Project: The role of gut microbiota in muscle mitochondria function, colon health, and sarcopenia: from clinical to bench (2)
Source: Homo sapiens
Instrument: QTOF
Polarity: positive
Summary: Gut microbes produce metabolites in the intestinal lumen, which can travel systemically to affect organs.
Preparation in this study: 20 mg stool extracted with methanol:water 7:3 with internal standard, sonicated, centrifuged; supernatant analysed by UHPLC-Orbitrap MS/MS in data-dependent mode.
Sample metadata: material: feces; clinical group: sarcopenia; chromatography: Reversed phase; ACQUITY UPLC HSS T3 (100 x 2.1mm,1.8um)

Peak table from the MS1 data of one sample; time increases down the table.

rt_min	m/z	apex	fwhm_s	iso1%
3.81	88.088	3.5e2	21	-
3.82	648.378	7.3e2	2	-
3.82	378.238	4.4e2	5	-
3.82	183.138	4.3e2	23	-
3.82	346.182	3.8e2	2	-
3.83	337.701	9.8e2	2	-
3.83	329.187	8.3e2	3	-
3.83	340.179	7.7e2	3	-
3.83	337.167	4.9e2	16	-
3.84	358.269	3.3e2	3	-
3.84	181.123	7.5e2	44	-
3.84	183.101	7.2e2	22	-
3.84	104.993	5.5e2	84	-
3.84	123.081	3.9e2	42	-
3.85	370.106	7.0e2	2	-
3.85	666.388	5.5e2	2	-
3.85	109.101	4.2e2	15	-
3.85	199.133	3.5e2	11	-
3.85	321.169	3.1e2	8	-
3.85	309.131	3.0e2	4	-
3.85	297.130	2.6e2	4	-
3.86	113.060	5.0e2	38	-
3.86	323.185	4.9e2	31	-
3.86	182.191	4.5e2	2	-
3.87	377.233	1.5e3	2	-
3.87	757.359	1.2e3	2	-
3.87	371.198	6.0e2	2	-
3.87	528.297	4.5e2	2	-
3.87	263.126	4.2e2	32	-
3.87	172.134	3.6e2	10	-
3.88	268.165	9.8e2	3	-
3.88	239.127	8.1e2	36	-
3.88	382.189	6.8e2	3	-
3.88	368.720	5.5e2	2	-
3.88	159.993	2.9e2	4	-
3.88	335.146	2.9e2	3	-
3.89	566.426	9.0e2	3	-
3.89	232.028	8.5e2	2	-
3.89	588.407	7.2e2	3	-
3.89	85.065	3.0e2	4	-
3.89	223.132	8.0e2	38	-
3.89	81.070	6.4e2	45	-
3.89	273.063	5.9e2	3	-
3.90	307.165	9.5e2	3	-
3.90	351.197	9.1e2	3	-
3.90	221.116	8.0e2	32	-
3.90	296.149	4.8e2	2	-
3.90	498.781	4.3e2	3	-
3.90	496.303	4.2e2	3	-
3.90	141.040	3.3e2	23	-
3.91	357.236	1.4e3	2	-
3.91	401.207	1.4e3	3	-
3.91	348.723	9.4e2	2	-
3.91	329.148	5.6e2	2	-
3.91	423.189	4.8e2	2	-
3.92	344.218	1.5e3	4	-
3.92	362.192	9.7e2	3	-
3.92	692.404	7.0e2	3	-
3.92	399.192	5.0e2	3	-
3.92	338.967	4.6e2	21	-
3.93	180.978	1.4e3	156	-
3.93	226.154	4.0e2	4	-
3.93	567.297	3.7e2	2	-
3.94	354.218	5.2e2	4	-
3.94	241.104	3.5e2	9	-
3.94	256.964	1.5e3	36	-
3.94	251.173	1.4e3	3	-
3.94	145.134	6.8e2	2	-
3.94	393.211	4.8e2	3	-
3.95	235.080	1.5e3	4	-
3.95	801.385	1.3e3	2	35
3.95	404.202	8.0e2	2	-
3.95	636.306	6.9e2	2	-
3.95	390.733	6.5e2	2	56
3.95	174.052	5.6e2	3	-
3.95	409.711	4.2e2	2	-
3.95	390.238	3.5e2	7	-
3.96	193.069	8.2e2	3	-
3.96	520.794	6.6e2	5	-
3.96	262.981	4.9e2	37	-
3.98	326.207	4.8e2	3	-
3.98	528.297	4.4e2	2	-
3.98	271.153	2.5e2	4	-
3.98	378.184	9.8e2	7	-
3.98	380.199	6.9e2	7	-
3.98	518.317	6.7e2	6	-
3.98	255.159	4.8e2	27	-
3.98	381.198	4.0e2	3	-
3.98	131.112	3.4e2	5	-
3.98	85.065	3.1e2	3	-
3.99	761.391	1.1e3	3	-
3.99	384.205	9.7e2	2	-
3.99	370.736	7.6e2	2	-
3.99	373.214	6.9e2	2	-
3.99	125.096	4.2e2	23	-
3.99	430.256	3.9e2	5	-
3.99	339.178	3.8e2	28	-
3.99	81.033	3.7e2	3	-
4.00	307.165	1.2e3	3	-
4.00	329.147	9.5e2	3	-
4.00	303.170	9.1e2	19	-
4.00	736.430	7.1e2	2	-
4.00	238.107	4.3e2	2	-
4.00	235.132	4.0e2	22	-
4.00	164.071	3.9e2	2	-
4.00	180.103	3.9e2	4	-
4.00	349.175	3.8e2	2	-
4.00	239.163	3.7e2	25	-
4.00	360.229	3.5e2	5	-
4.00	196.033	3.3e2	2	-
4.01	295.151	6.9e2	23	-
4.01	351.192	5.4e2	3	-
4.01	229.097	4.8e2	32	-
4.02	542.807	1.6e3	4	46
4.02	540.329	1.4e3	4	55
4.02	202.050	8.5e2	3	-
4.02	192.102	7.9e2	5	-
4.02	281.175	5.7e2	29	-
4.02	545.286	3.9e2	3	-
4.02	331.117	3.7e2	3	-
4.02	321.168	3.5e2	8	-
4.02	199.133	3.5e2	8	-
4.02	411.162	3.2e2	3	-
4.03	426.215	9.7e2	3	-
4.03	845.411	8.0e2	3	-
4.03	412.745	6.8e2	2	39
4.03	415.223	4.9e2	2	-
4.03	437.192	4.5e2	2	-
4.03	127.075	3.6e2	13	-
4.03	265.142	3.0e2	3	-
4.03	273.167	6.6e2	5	-
4.03	394.214	5.6e2	2	-
4.03	297.168	5.5e2	24	-
4.03	431.725	4.9e2	2	-
4.04	296.150	5.2e2	2	-
4.04	91.055	3.5e2	8	-
4.04	347.106	2.6e2	2	-
4.05	567.299	5.8e2	5	-
4.05	328.115	5.3e2	2	-
4.05	306.134	4.7e2	2	-
4.05	593.295	4.1e2	5	-
4.05	292.154	3.6e2	2	-
4.06	302.207	8.0e2	4	-
4.06	395.226	5.5e2	2	-
4.06	253.143	5.1e2	32	-
4.06	382.212	3.8e2	2	-
4.07	222.076	1.2e3	3	-
4.07	406.218	9.5e2	2	-
4.07	625.321	7.3e2	10	-
4.07	291.113	6.6e2	3	-
4.07	805.416	6.4e2	2	-
4.07	392.749	5.1e2	2	-
4.07	361.119	2.7e2	2	-
4.08	206.080	6.9e2	3	-
4.08	176.070	6.7e2	4	-
4.08	244.028	6.7e2	3	-
4.08	349.118	5.7e2	3	-
4.08	263.122	4.7e2	3	-
4.08	118.066	4.5e2	2	-
4.08	572.807	4.5e2	3	-
4.08	275.118	4.5e2	3	-
4.08	780.456	3.6e2	2	-
4.08	392.199	1.1e3	3	32
4.08	396.125	6.3e2	2	-
4.08	418.212	5.2e2	5	-
4.08	307.108	4.6e2	2	-
4.08	333.124	4.1e2	2	-
4.08	134.060	3.5e2	2	-
4.09	448.228	9.2e2	2	-
4.09	889.437	6.1e2	2	-
4.09	453.737	5.5e2	2	-
4.09	124.076	3.5e2	4	-
4.11	237.148	5.0e2	32	-
4.12	589.311	8.6e2	4	48
4.12	109.101	7.5e2	3	-
4.12	594.820	6.3e2	3	61
4.12	141.023	6.1e2	3	-
4.13	475.289	4.3e2	4	-
4.13	597.297	3.8e2	2	-
4.13	425.753	1.5e3	3	37
4.13	375.130	8.9e2	5	-
4.13	849.443	3.8e2	2	-
4.14	164.070	1.6e3	5	-
4.14	695.323	7.8e2	2	-
4.14	136.076	5.8e2	6	-
4.14	744.291	4.5e2	4	-
4.15	253.105	5.4e2	2	-
4.15	465.138	5.0e2	2	-
4.15	195.102	3.2e2	2	-
4.16	303.086	1.6e3	3	-
4.16	325.076	6.0e2	3	-
4.16	422.174	5.1e2	6	-
4.16	640.211	3.5e2	4	-
4.17	470.241	5.0e2	3	-
4.17	619.311	4.7e2	4	-
4.18	616.833	7.5e2	5	76
4.18	279.158	4.7e2	32	-
4.18	299.177	4.6e2	3	-
4.18	266.186	3.4e2	2	-
4.18	398.148	4.7e2	2	-
